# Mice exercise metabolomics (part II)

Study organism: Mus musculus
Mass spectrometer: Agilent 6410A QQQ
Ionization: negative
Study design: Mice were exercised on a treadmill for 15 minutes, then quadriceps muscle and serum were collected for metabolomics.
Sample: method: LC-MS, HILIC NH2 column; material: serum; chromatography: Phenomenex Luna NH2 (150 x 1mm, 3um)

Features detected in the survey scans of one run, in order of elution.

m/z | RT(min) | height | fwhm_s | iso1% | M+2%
393.279 | 1.64 | 1.2e3 | 6 | - | -
180.997 | 1.64 | 1.1e3 | 7 | - | -
185.159 | 1.64 | 1.0e3 | 40 | - | -
333.165 | 1.64 | 9.1e2 | 12 | - | -
330.988 | 1.64 | 8.8e2 | 12 | - | -
431.240 | 1.64 | 7.9e2 | 12 | - | -
410.332 | 1.66 | 1.7e3 | 6 | - | -
334.316 | 1.66 | 1.6e3 | 7 | - | -
174.960 | 1.66 | 1.4e3 | 14 | - | -
205.060 | 1.66 | 1.1e3 | 39 | - | -
364.294 | 1.66 | 9.0e2 | 7 | - | -
185.087 | 1.66 | 7.8e2 | 5 | - | -
998.017 | 1.66 | 7.6e2 | 89 | - | -
284.273 | 1.67 | 1.7e3 | 45 | - | -
269.250 | 1.67 | 1.1e3 | 15 | - | -
293.183 | 1.67 | 1.1e3 | 20 | - | -
158.131 | 1.67 | 1.0e3 | 15 | - | -
280.989 | 1.67 | 8.5e2 | 9 | - | -
188.944 | 1.71 | 8.3e2 | 21 | - | -
473.289 | 1.72 | 1.7e3 | 20 | - | -
334.151 | 1.72 | 1.3e3 | 17 | - | -
409.207 | 1.72 | 1.1e3 | 9 | - | -
621.365 | 1.72 | 9.2e2 | 7 | - | -
420.244 | 1.72 | 8.0e2 | 8 | - | -
661.368 | 1.72 | 7.9e2 | 12 | - | -
706.002 | 1.72 | 7.8e2 | 7 | - | -
253.081 | 1.72 | 7.3e2 | 9 | - | -
489.296 | 1.74 | 1.5e3 | 23 | - | -
291.118 | 1.74 | 1.5e3 | 8 | - | -
448.268 | 1.74 | 1.4e3 | 6 | - | -
755.458 | 1.74 | 1.2e3 | 7 | - | -
491.290 | 1.74 | 1.2e3 | 7 | - | -
499.278 | 1.74 | 9.7e2 | 8 | - | -
474.287 | 1.74 | 9.4e2 | 9 | - | -
557.296 | 1.74 | 9.4e2 | 6 | - | -
517.281 | 1.74 | 9.0e2 | 12 | - | -
215.046 | 1.74 | 9.0e2 | 17 | - | -
143.078 | 1.74 | 8.5e2 | 13 | - | -
389.199 | 1.74 | 7.6e2 | 33 | - | -
649.370 | 1.74 | 7.6e2 | 6 | - | -
